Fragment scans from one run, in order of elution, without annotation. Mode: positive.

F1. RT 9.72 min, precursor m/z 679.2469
Ion m/z | height
---: | ---:
157.1158 | 49
189.1476 | 59
195.1445 | 51
201.1713 | 79
239.2320 | 62
262.2436 | 48
269.1086 | 55
283.2200 | 54
283.2679 | 271
285.2838 | 60
297.2404 | 55
311.2572 | 64
337.1008 | 769
339.0953 | 105
355.1804 | 50
365.0409 | 77
365.1325 | 1000
366.1229 | 271
367.1389 | 64
378.2413 | 89
633.3386 | 49
660.6292 | 53
675.4960 | 57
676.6607 | 91
677.4813 | 49
677.5580 | 56
677.5912 | 71
677.6298 | 49

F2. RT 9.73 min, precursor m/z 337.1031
Ion m/z | height
---: | ---:
125.1362 | 27
179.1798 | 22
210.0997 | 8
227.0655 | 35
333.8584 | 7
333.9942 | 8
335.2249 | 19
337.1035 | 1000

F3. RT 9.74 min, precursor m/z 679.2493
Ion m/z | height
---: | ---:
209.1531 | 34
255.2258 | 24
267.2113 | 29
283.2628 | 148
284.2670 | 57
311.2198 | 31
337.0536 | 30
337.1043 | 561
337.8554 | 26
338.0927 | 50
338.1067 | 46
365.0566 | 87
365.1318 | 1000
366.1246 | 101
367.1485 | 60
370.3088 | 47
379.0299 | 47
426.3990 | 34
479.3581 | 52
646.4511 | 27
656.5645 | 44
660.5723 | 36
663.4687 | 33
676.6801 | 34
677.2743 | 24
677.4573 | 28
677.5319 | 29
677.5852 | 67

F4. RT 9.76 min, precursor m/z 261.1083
Ion m/z | height
---: | ---:
260.0880 | 75
261.0259 | 105
261.1089 | 1000

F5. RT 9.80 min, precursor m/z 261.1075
Ion m/z | height
---: | ---:
260.2112 | 48
261.1102 | 1000
261.2629 | 39
261.3266 | 21

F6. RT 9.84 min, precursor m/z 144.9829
Ion m/z | height
---: | ---:
121.8425 | 101
121.9633 | 1000
122.2307 | 33
144.9857 | 619

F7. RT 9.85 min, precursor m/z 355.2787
Ion m/z | height
---: | ---:
125.0999 | 20
151.0905 | 14
182.1509 | 18
185.1522 | 16
199.0682 | 11
219.0406 | 10
223.0622 | 13
240.0460 | 25
290.2699 | 16
292.1944 | 15
293.1276 | 18
296.2678 | 9
312.9981 | 15
317.1941 | 12
338.2979 | 12
339.1623 | 17
349.2005 | 6
351.1751 | 9
352.9758 | 14
353.1853 | 31
353.2297 | 17
353.2720 | 26
355.2812 | 1000

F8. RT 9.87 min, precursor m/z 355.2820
Ion m/z | height
---: | ---:
298.3408 | 39
355.2802 | 1000

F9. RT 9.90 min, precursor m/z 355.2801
Ion m/z | height
---: | ---:
136.0633 | 65
277.1792 | 95
308.8041 | 80
312.1157 | 106
355.2828 | 1000

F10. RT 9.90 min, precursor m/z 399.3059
Ion m/z | height
---: | ---:
161.1338 | 126
177.0338 | 76
179.1856 | 43
234.8721 | 29
264.9305 | 174
329.1546 | 55
337.1177 | 145
352.7721 | 83
397.4298 | 48
399.3042 | 1000

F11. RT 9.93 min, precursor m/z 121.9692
Ion m/z | height
---: | ---:
110.4624 | 199
112.5631 | 53
121.9676 | 1000

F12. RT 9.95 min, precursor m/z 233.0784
Ion m/z | height
---: | ---:
99.9875 | 86
105.0390 | 103
146.8917 | 50
179.0031 | 226
186.9428 | 93
190.9810 | 151
196.0153 | 103
214.9250 | 58
233.0753 | 1000

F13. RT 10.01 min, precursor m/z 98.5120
Ion m/z | height
---: | ---:
87.0070 | 1000
87.9910 | 229
88.0044 | 458
96.0070 | 366

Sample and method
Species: Homo sapiens
Mass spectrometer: maXis
Material: skin swab
Treatment: decomposition of donor body outdoors
Method: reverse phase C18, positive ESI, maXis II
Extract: 80% methanol
Clinical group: deceased
Study: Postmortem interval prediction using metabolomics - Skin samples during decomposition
